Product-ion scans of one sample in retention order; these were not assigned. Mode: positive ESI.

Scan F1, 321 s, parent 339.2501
337.1041 = 100; 339.2502 = 18

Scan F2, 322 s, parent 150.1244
83.9756 = 1; 105.0338 = 20; 106.0357 = 1; 120.0788 = 1; 135.1040 = 9; 136.1060 = 1; 150.1276 = 100

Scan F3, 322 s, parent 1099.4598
142.9455 = 8; 193.1029 = 12; 213.1282 = 7; 247.1490 = 13; 302.2056 = 9; 313.0858 = 9; 337.1078 = 15; 338.1020 = 7; 360.2090 = 7; 373.2260 = 8; 395.8174 = 9; 417.2460 = 9; 418.2476 = 7; 423.2300 = 7; 489.0941 = 7; 492.7580 = 8; 499.1381 = 11; 537.2297 = 8; 577.3016 = 8; 598.2839 = 7; 633.1460 = 9; 679.3089 = 8; 726.1752 = 8; 779.3804 = 7; 785.3691 = 10; 800.3366 = 8; 898.8832 = 9; 919.3826 = 9; 1039.3035 = 7; 1039.4093 = 8; 1039.4375 = 10; 1041.4728 = 10; 1049.0387 = 9; 1096.4657 = 8; 1097.1602 = 7; 1099.4575 = 100

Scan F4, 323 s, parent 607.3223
125.0926 = 4; 148.0802 = 4; 149.0967 = 4; 163.1128 = 4; 166.9887 = 4; 173.0937 = 4; 255.1750 = 5; 269.1049 = 5; 291.1925 = 12; 293.2139 = 8; 305.1452 = 4; 325.9840 = 4; 336.2444 = 4; 337.1043 = 100; 338.1060 = 29; 360.1975 = 4; 367.2544 = 4; 400.9878 = 4; 401.2669 = 4; 403.1928 = 5; 420.9900 = 4; 425.3437 = 8; 426.3232 = 4; 427.3582 = 11; 428.3560 = 9; 429.3685 = 4; 436.1197 = 5; 446.3217 = 6; 447.2156 = 9; 468.1075 = 4; 492.8016 = 5; 604.2762 = 7; 604.3746 = 6; 604.4514 = 5; 605.2996 = 5; 605.3301 = 6

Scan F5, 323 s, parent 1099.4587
131.0827 = 6; 165.0756 = 7; 197.1334 = 7; 217.1017 = 6; 232.1366 = 7; 295.1794 = 7; 314.0974 = 6; 330.9413 = 6; 337.1113 = 17; 337.2393 = 7; 373.1890 = 6; 387.1852 = 7; 393.2815 = 7; 422.1571 = 6; 477.2652 = 7; 560.3093 = 7; 606.4794 = 6; 638.3011 = 6; 642.2792 = 6; 667.3013 = 7; 693.2919 = 7; 723.4344 = 8; 752.2903 = 7; 789.2400 = 6; 799.3599 = 13; 869.2451 = 9; 898.3667 = 8; 920.1905 = 8; 920.4035 = 9; 950.4893 = 6; 979.4266 = 14; 1015.4633 = 7; 1023.0735 = 6; 1039.4414 = 9; 1040.4388 = 6; 1099.4547 = 100

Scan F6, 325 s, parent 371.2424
79.0590 = 8; 90.9740 = 10; 93.0719 = 7; 98.1038 = 10; 109.0602 = 6; 125.0895 = 11; 135.1156 = 11; 157.0790 = 8; 163.1523 = 6; 189.1092 = 16; 190.1060 = 8; 192.8816 = 7; 193.0855 = 7; 195.0980 = 8; 199.0231 = 5; 200.0286 = 7; 201.1428 = 9; 212.1728 = 10; 227.0542 = 6; 228.1314 = 7; 234.0664 = 6; 239.1543 = 7; 249.2152 = 6; 251.1692 = 8; 263.0849 = 6; 272.9222 = 7; 276.1302 = 11; 291.1196 = 8; 296.8320 = 8; 306.1147 = 6; 307.2210 = 6; 349.1730 = 7; 351.3053 = 7; 362.1508 = 8; 369.2765 = 14; 371.2395 = 100

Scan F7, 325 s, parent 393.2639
93.0699 = 9; 126.1011 = 8; 135.1134 = 12; 149.0227 = 10; 161.1266 = 6; 162.9833 = 5; 163.1134 = 9; 167.0703 = 10; 175.0928 = 8; 187.1136 = 6; 195.1239 = 8; 209.0838 = 5; 211.0906 = 9; 221.0141 = 7; 223.0616 = 8; 227.0647 = 7; 233.1505 = 5; 251.1972 = 6; 267.2147 = 5; 285.1527 = 9; 285.2229 = 9; 291.1403 = 5; 296.8018 = 5; 297.8256 = 6; 317.2869 = 8; 323.2208 = 7; 333.1914 = 5; 337.1200 = 12; 338.2278 = 7; 345.6879 = 6; 355.2297 = 5; 357.1700 = 5; 369.0748 = 9; 391.2361 = 7; 393.2599 = 100

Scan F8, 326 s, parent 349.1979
93.0706 = 4; 149.0562 = 4; 159.1239 = 6; 163.0729 = 4; 165.0501 = 3; 181.1423 = 4; 187.0924 = 7; 193.1140 = 3; 195.0685 = 5; 197.0328 = 2; 201.0211 = 4; 216.0872 = 4; 216.9865 = 5; 221.0414 = 3; 221.1130 = 3; 227.1944 = 3; 233.0903 = 3; 258.8879 = 3; 265.0950 = 3; 287.0567 = 4; 293.1695 = 3; 309.1740 = 3; 312.2574 = 3; 321.8863 = 3; 331.0517 = 3; 333.3045 = 4; 347.2032 = 5; 349.1974 = 100

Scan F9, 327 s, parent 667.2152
233.0769 = 7; 247.0875 = 3; 261.0998 = 2; 337.1045 = 100; 337.2348 = 14; 338.1102 = 16; 338.2377 = 2; 339.1098 = 3; 339.2487 = 7; 340.2568 = 3; 349.1978 = 5; 353.0977 = 8; 355.2153 = 7; 373.2261 = 7; 665.3754 = 2

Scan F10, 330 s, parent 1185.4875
115.0760 = 10; 117.0764 = 8; 181.1058 = 8; 211.1498 = 9; 245.1369 = 8; 277.1386 = 8; 288.1832 = 8; 337.1058 = 14; 351.1791 = 8; 374.2080 = 9; 441.2078 = 8; 455.1930 = 9; 482.9359 = 11; 483.2399 = 8; 523.1693 = 10; 696.4673 = 11; 765.3546 = 8; 796.4677 = 15; 797.1912 = 9; 838.1096 = 8; 842.8524 = 10; 886.3995 = 14; 946.4401 = 12; 949.2881 = 9; 986.4035 = 8; 1005.4332 = 16; 1030.3143 = 10; 1033.5703 = 12; 1048.2019 = 11; 1063.7837 = 9; 1065.4407 = 11; 1065.5118 = 11; 1113.4452 = 9; 1125.4292 = 13; 1125.4780 = 10; 1185.4879 = 100

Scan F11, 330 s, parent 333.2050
105.0326 = 19; 110.1013 = 4; 121.1013 = 3; 141.1266 = 5; 149.0588 = 100; 150.0593 = 12; 151.0988 = 4; 155.1069 = 3; 161.0825 = 4; 163.1428 = 3; 177.0859 = 4; 180.0944 = 3; 189.0792 = 4; 211.1999 = 4; 243.0801 = 3; 267.1942 = 3; 279.2342 = 3; 313.0777 = 4; 325.1510 = 6; 331.0232 = 3; 331.2027 = 9; 331.2358 = 6; 333.2023 = 83

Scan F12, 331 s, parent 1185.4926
153.0884 = 10; 161.0954 = 10; 187.1075 = 7; 204.1011 = 7; 217.0983 = 7; 225.1044 = 9; 291.2643 = 7; 303.1659 = 7; 314.1457 = 8; 329.1956 = 7; 338.1100 = 9; 365.2305 = 8; 419.1140 = 7; 423.0369 = 8; 478.1663 = 7; 503.2639 = 9; 563.3062 = 11; 564.3172 = 7; 569.2631 = 9; 600.2914 = 7; 623.3378 = 7; 705.3265 = 9; 805.2477 = 8; 828.3517 = 15; 885.3834 = 8; 886.3928 = 7; 961.7073 = 7; 1005.4179 = 18; 1065.4501 = 14; 1066.4430 = 9; 1125.5350 = 11; 1126.0751 = 8; 1126.4946 = 8; 1126.5294 = 8; 1181.6064 = 10; 1185.4941 = 100

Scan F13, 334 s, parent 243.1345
150.0586 = 8; 233.0378 = 5; 236.0299 = 5; 243.1328 = 100

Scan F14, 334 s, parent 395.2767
99.0821 = 6; 107.0639 = 6; 111.0861 = 7; 111.1161 = 7; 121.0634 = 5; 128.0752 = 5; 132.9854 = 7; 137.1292 = 6; 138.0501 = 5; 151.0719 = 7; 157.1036 = 5; 165.0929 = 9; 169.0869 = 8; 169.1376 = 5; 180.1604 = 8; 189.1132 = 6; 250.8088 = 8; 252.9716 = 6; 311.1819 = 5; 317.2512 = 5; 327.1764 = 5; 329.1975 = 11; 337.0711 = 9; 337.1090 = 22; 355.1777 = 7; 357.1441 = 9; 357.2008 = 6; 367.1791 = 7; 377.3476 = 5; 379.3110 = 8; 379.3599 = 8; 380.3078 = 7; 392.2071 = 8; 393.1945 = 9; 393.2303 = 18; 395.2741 = 100

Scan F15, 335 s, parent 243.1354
83.0829 = 7; 86.0626 = 5; 159.9741 = 5; 194.0400 = 4; 222.1130 = 6; 225.1859 = 4; 225.2125 = 4; 241.1258 = 4; 243.1356 = 100

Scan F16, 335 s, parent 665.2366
84.9589 = 5; 89.0540 = 5; 111.0812 = 3; 147.1145 = 4; 153.0506 = 3; 173.1350 = 4; 175.0956 = 4; 179.1122 = 4; 213.0924 = 5; 223.1346 = 4; 230.1583 = 4; 233.0625 = 4; 237.0577 = 3; 273.0986 = 3; 283.1510 = 4; 335.1217 = 3; 337.1028 = 55; 338.1033 = 8; 339.1059 = 5; 344.8840 = 4; 351.0704 = 8; 351.1212 = 100; 352.1265 = 37; 357.1700 = 5; 361.2070 = 4; 454.3294 = 4; 489.1950 = 7; 512.9813 = 5; 524.1133 = 4; 594.8079 = 4; 632.8705 = 4; 641.3828 = 4; 653.3593 = 4; 661.3553 = 4; 663.3584 = 9; 663.4527 = 6

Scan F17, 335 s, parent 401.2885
83.0497 = 4; 85.0670 = 5; 104.9034 = 4; 105.0663 = 3; 125.0106 = 6; 142.9492 = 4; 143.0707 = 5; 145.0992 = 5; 161.1429 = 5; 164.0821 = 6; 177.0769 = 9; 177.1261 = 4; 189.1178 = 4; 205.0263 = 7; 205.1234 = 4; 239.9983 = 6; 247.9267 = 4; 261.2522 = 3; 263.1709 = 3; 267.1712 = 4; 282.2108 = 4; 289.0912 = 4; 316.0669 = 3; 325.1142 = 3; 326.1314 = 6; 330.2121 = 3; 345.1391 = 4; 345.1861 = 3; 346.1450 = 3; 364.9390 = 3; 380.1406 = 5; 384.3025 = 3; 399.1309 = 4; 399.2340 = 7; 399.3067 = 6; 401.2884 = 100

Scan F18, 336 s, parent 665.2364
79.0313 = 2; 133.0658 = 2; 167.1041 = 2; 168.1072 = 3; 205.1183 = 2; 207.1639 = 2; 244.8839 = 2; 254.9961 = 2; 282.0487 = 2; 309.1879 = 2; 337.0016 = 2; 337.1046 = 74; 338.1069 = 14; 351.1211 = 100; 352.1199 = 25; 353.0751 = 4; 355.0646 = 3; 366.6548 = 3; 386.2646 = 2; 395.2289 = 3; 468.1345 = 2; 482.7993 = 2; 542.2892 = 4; 595.8450 = 2; 627.2001 = 3; 648.7008 = 3; 662.3548 = 3; 663.3845 = 8; 663.4343 = 7

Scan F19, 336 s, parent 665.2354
89.0614 = 3; 95.9590 = 2; 105.9854 = 2; 133.0826 = 3; 133.0996 = 2; 188.9452 = 3; 193.1202 = 2; 194.1535 = 3; 203.9532 = 3; 251.1424 = 3; 271.1949 = 4; 331.1574 = 2; 334.1834 = 3; 335.9345 = 2; 337.0651 = 13; 337.1049 = 85; 338.0672 = 5; 338.1084 = 17; 339.1121 = 8; 342.7367 = 4; 347.2169 = 3; 351.0170 = 5; 351.1193 = 100; 352.1225 = 26; 397.1850 = 3; 455.1693 = 3; 456.2093 = 2; 566.3796 = 3; 588.7360 = 4; 601.3629 = 3; 606.2414 = 2; 623.8928 = 4; 638.2394 = 2; 650.6127 = 2; 663.4003 = 5; 663.4309 = 8

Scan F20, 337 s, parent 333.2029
85.0660 = 5; 89.0627 = 5; 109.1002 = 4; 121.0981 = 3; 137.0939 = 8; 149.0592 = 100; 150.0580 = 8; 159.1058 = 5; 161.1287 = 4; 168.1065 = 4; 171.9946 = 3; 190.9600 = 4; 195.1155 = 4; 203.1330 = 3; 212.0574 = 4; 240.2703 = 4; 251.1973 = 4; 255.2312 = 3; 256.0202 = 4; 263.2172 = 3; 277.1374 = 8; 278.2181 = 3; 279.2310 = 7; 313.1883 = 5; 317.1311 = 5; 317.2041 = 4; 323.8719 = 5; 331.1885 = 50; 331.3019 = 3; 333.2005 = 68

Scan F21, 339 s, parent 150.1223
105.0343 = 48; 119.0734 = 10; 134.0955 = 21; 135.0757 = 8; 135.1044 = 100; 136.1028 = 7; 146.0261 = 5

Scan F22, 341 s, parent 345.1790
77.0370 = 3; 105.0340 = 9; 106.0356 = 3; 119.0843 = 2; 123.0423 = 3; 128.0589 = 4; 135.0794 = 3; 147.1133 = 3; 148.0288 = 4; 149.0703 = 3; 163.0455 = 3; 163.0746 = 28; 164.0777 = 7; 179.1466 = 3; 191.1111 = 4; 197.0120 = 3; 201.1528 = 3; 215.0488 = 3; 226.9292 = 3; 232.9663 = 4; 233.0556 = 4; 249.1828 = 3; 255.0538 = 3; 259.0819 = 3; 271.0796 = 4; 283.1584 = 2; 289.1178 = 15; 290.1105 = 3; 297.2054 = 4; 300.0839 = 3; 301.2586 = 2; 307.0987 = 3; 311.2026 = 3; 331.1976 = 3; 340.1233 = 3; 345.1779 = 100

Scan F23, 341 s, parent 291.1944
81.0695 = 87; 95.0507 = 77; 107.0867 = 84; 109.0294 = 34; 109.1069 = 32; 121.1004 = 42; 123.0779 = 37; 123.1159 = 40; 131.0856 = 32; 135.0569 = 37; 135.0839 = 61; 135.1142 = 44; 151.1157 = 87; 153.0876 = 60; 165.0888 = 100; 166.0864 = 37; 171.0999 = 39; 179.1038 = 74; 179.1442 = 31; 185.0887 = 39; 187.1378 = 32; 189.1185 = 63; 191.0736 = 47; 196.1272 = 37; 219.1440 = 44; 223.1198 = 31; 227.9528 = 34; 234.0985 = 35; 237.0714 = 34; 263.1972 = 31; 274.1579 = 31; 275.2009 = 35; 280.1441 = 55; 284.9216 = 39; 288.0957 = 32; 289.1166 = 44

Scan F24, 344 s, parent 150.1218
105.0345 = 35; 107.0380 = 7; 107.0744 = 6; 133.1006 = 8; 134.0988 = 15; 135.1030 = 100; 136.1046 = 5

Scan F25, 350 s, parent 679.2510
337.1038 = 100; 338.1071 = 16; 339.1074 = 2; 365.1339 = 49; 366.1367 = 7; 676.9040 = 4

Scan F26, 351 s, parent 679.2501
333.2030 = 2; 336.1732 = 3; 337.1047 = 100; 338.1081 = 30; 338.3554 = 2; 339.1103 = 3; 365.0589 = 4; 365.1355 = 97; 365.6900 = 3; 366.0851 = 2; 366.1360 = 15; 367.1462 = 3; 497.3206 = 2; 548.2620 = 2; 562.3608 = 2; 643.2974 = 2; 676.4020 = 9; 677.4139 = 3; 677.4499 = 2

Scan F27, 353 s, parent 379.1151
85.0638 = 5; 105.0337 = 24; 133.0613 = 4; 138.0329 = 5; 149.0937 = 7; 163.0732 = 100; 164.0740 = 10; 171.1365 = 5; 189.0453 = 4; 219.0191 = 4; 237.0721 = 5; 245.0703 = 5; 275.1825 = 5; 283.2408 = 5; 293.1937 = 4; 315.2498 = 7; 319.1795 = 9; 319.2638 = 4; 320.2374 = 4; 324.9323 = 6; 325.1480 = 5; 337.1787 = 4; 343.2554 = 3; 345.1631 = 3; 353.1998 = 5; 357.1103 = 3; 357.2347 = 6; 361.3135 = 5; 377.1364 = 7; 377.2295 = 19; 379.1099 = 84

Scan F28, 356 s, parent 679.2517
335.2176 = 6; 337.1041 = 46; 337.2041 = 5; 338.1079 = 8; 365.1359 = 100; 366.1381 = 19; 367.1414 = 4

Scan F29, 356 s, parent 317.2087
83.0850 = 2; 97.1023 = 4; 105.0319 = 6; 111.1149 = 2; 139.1196 = 3; 147.1124 = 2; 149.0589 = 54; 150.0620 = 8; 160.0333 = 3; 161.1306 = 3; 163.1500 = 2; 179.1341 = 3; 195.1069 = 3; 238.8759 = 2; 245.2256 = 3; 263.2362 = 5; 265.0731 = 2; 281.2545 = 5; 297.0365 = 2; 315.1740 = 2; 317.2106 = 100

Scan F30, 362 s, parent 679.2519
337.1029 = 31; 338.1049 = 7; 365.1348 = 100; 366.1398 = 23; 367.1412 = 6

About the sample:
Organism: Homo sapiens
MS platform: maXis
Material: feces
Dataset: Danone fermentation study
MassIVE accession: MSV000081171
